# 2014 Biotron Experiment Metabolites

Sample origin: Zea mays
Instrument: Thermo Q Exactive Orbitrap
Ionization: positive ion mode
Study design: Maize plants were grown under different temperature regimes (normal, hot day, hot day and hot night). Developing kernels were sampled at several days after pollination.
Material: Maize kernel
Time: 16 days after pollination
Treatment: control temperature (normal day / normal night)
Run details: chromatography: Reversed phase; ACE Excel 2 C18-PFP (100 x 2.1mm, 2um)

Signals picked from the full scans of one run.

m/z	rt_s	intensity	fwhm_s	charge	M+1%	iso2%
294.2427	802	1.5e5	14	-	-	-
83.0808	802	1.6e5	2	-	-	-
90.5266	803	8.2e5	14	-	-	-
454.2925	803	2.2e5	4	1	23	-
297.2421	803	1.6e5	7	1	18	-
83.0815	803	1.5e5	2	-	-	-
315.2529	803	9.4e4	5	1	32	-
83.0525	804	1.4e5	1	-	-	-
81.5211	804	9.5e5	5	-	-	-
110.5224	805	2.8e5	6	-	-	-
83.0527	806	1.6e5	2	-	-	-
89.5072	806	2.4e5	4	-	-	-
156.0422	806	1.1e5	88	-	-	-
83.0527	807	1.2e5	4	-	-	-
81.5211	808	9.5e5	2	-	-	-
269.2112	808	2.6e5	6	1	16	-
313.2738	809	1.9e5	6	1	22	-
83.0811	809	1.3e5	1	-	-	-
89.5072	810	2.7e5	4	-	-	-
140.0683	810	1.5e6	96	-	-	-
83.0815	810	1.2e5	3	-	-	-
167.0705	811	3.4e5	4	1	9	-
81.5211	812	8.8e5	3	-	-	-
110.5223	812	3.1e5	22	-	-	-
111.5413	812	2.2e5	4	-	-	-
201.2044	813	1.6e5	8	-	-	-
89.5072	814	2.6e5	6	-	-	-
476.2754	814	2.5e5	4	1	24	-
412.7769	815	2.0e5	84	-	-	-
111.5413	815	2.1e5	16	-	-	-
127.1121	815	1.2e5	5	-	-	-
215.1642	815	1.1e5	5	-	-	-
83.0523	815	9.7e4	2	-	-	-
90.5266	816	6.6e5	3	-	-	-
83.0809	817	1.4e5	3	-	-	-
83.0529	817	1.3e5	5	-	-	-
467.2777	818	1.1e5	6	1	32	-
485.2871	818	2.0e5	6	1	25	-
507.2702	818	1.5e5	6	1	24	-
311.2214	818	1.1e5	16	-	-	-
